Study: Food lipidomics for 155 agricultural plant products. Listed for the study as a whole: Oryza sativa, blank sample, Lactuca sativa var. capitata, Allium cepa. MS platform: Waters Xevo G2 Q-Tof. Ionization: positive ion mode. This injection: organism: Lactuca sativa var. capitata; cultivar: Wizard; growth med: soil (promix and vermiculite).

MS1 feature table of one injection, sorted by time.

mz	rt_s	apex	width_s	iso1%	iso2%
760.552	530	4.2e2	1	-	-
128.110	530	3.7e2	3	-	-
383.363	531	7.8e2	2	-	-
893.563	531	4.3e2	2	-	-
129.103	531	3.6e2	2	-	-
795.690	531	3.4e2	2	-	-
1066.921	531	3.1e2	3	-	-
749.617	531	1.2e3	4	-	-
410.391	531	9.6e2	2	-	-
1005.833	531	4.2e2	1	-	-
792.772	531	4.1e2	2	-	-
1063.920	531	7.9e2	3	-	-
562.540	531	4.3e2	2	-	-
697.471	531	3.0e2	3	-	-
1064.919	532	1.2e3	1	44	-
537.438	532	1.1e3	13	-	-
546.512	532	6.9e2	2	-	-
188.960	532	6.7e2	2	-	-
563.536	532	3.7e2	4	-	-
877.797	532	8.9e2	4	-	-
792.741	532	7.2e2	6	-	-
691.512	532	4.4e2	2	-	-
183.150	532	3.8e2	4	-	-
535.423	532	3.6e2	2	-	-
965.817	532	8.2e2	1	-	-
688.483	532	5.2e2	5	-	-
750.613	532	4.7e2	3	-	-
322.267	532	4.6e2	1	-	-
1005.859	532	4.4e2	2	-	-
690.614	532	1.6e3	3	50	-
879.602	532	3.1e2	1	-	-
545.505	533	1.4e3	5	-	-
872.583	533	1.1e3	3	-	-
894.543	533	7.1e2	4	-	-
217.186	533	5.2e2	2	-	-
713.481	533	3.1e2	5	-	-
241.207	533	3.0e2	3	-	-
617.626	533	7.8e2	1	-	-
758.551	533	7.6e2	2	-	-
759.565	533	3.9e2	6	-	-
536.434	533	1.6e3	3	-	-
1006.850	533	3.3e2	2	-	-
241.201	533	3.3e2	3	-	-
706.639	533	7.0e2	2	-	-
712.494	533	6.2e2	3	-	-
704.627	534	1.1e3	2	-	-
188.955	534	8.7e2	2	-	-
792.755	534	6.6e2	5	50	-
279.154	534	5.3e2	3	-	-
691.504	534	4.5e2	2	-	-
710.465	534	3.7e2	2	-	-
618.631	534	3.5e2	3	-	-
964.828	534	3.4e2	2	-	-
839.797	534	3.4e2	1	-	-
396.359	534	3.1e2	2	-	-
575.516	534	3.0e2	2	-	-
782.566	534	6.0e2	3	-	-
716.514	534	3.9e2	3	46	-
129.104	534	3.2e2	1	-	-
872.568	534	1.2e3	4	-	-
149.023	534	5.1e2	3	-	-
696.447	534	3.7e2	2	-	-
838.789	534	3.6e2	3	-	-
758.566	534	9.5e2	5	-	-
757.552	534	3.3e2	3	-	-
149.932	535	9.6e2	8	-	-
917.844	535	3.7e2	1	-	-
111.094	535	3.3e2	2	-	-
695.458	535	5.2e2	5	-	-
1023.873	535	9.5e2	2	-	-
780.542	535	4.2e2	3	-	-
169.134	536	5.9e2	9	-	-
675.607	536	5.5e2	2	-	-
338.343	536	3.5e2	2	-	-
893.539	536	8.8e2	4	-	-
853.798	536	5.3e2	1	-	-
879.779	536	4.4e2	2	-	-
618.615	536	3.1e2	2	-	-
902.809	536	1.1e3	6	-	-
903.828	536	6.8e2	2	-	-
872.599	536	6.6e2	3	-	-
392.288	536	4.6e2	10	-	-
878.803	536	1.1e3	3	-	-
712.483	536	8.4e2	9	-	-
784.529	536	6.9e2	4	-	-
809.535	536	5.0e2	1	-	-
814.747	536	4.4e2	2	-	-
535.428	536	3.5e2	2	-	-
890.042	537	9.3e2	3	105	-
838.779	537	6.4e2	10	-	-
891.542	537	4.2e2	3	-	-
850.590	537	3.0e2	4	-	-
758.576	537	7.1e2	2	-	-
918.830	537	5.3e2	4	-	-
811.797	537	7.3e2	3	-	-
808.550	537	5.6e2	2	-	-
832.775	537	5.4e2	2	-	-
894.543	537	5.1e2	3	-	-
635.644	537	4.6e2	1	-	-
167.036	537	4.6e2	4	-	-
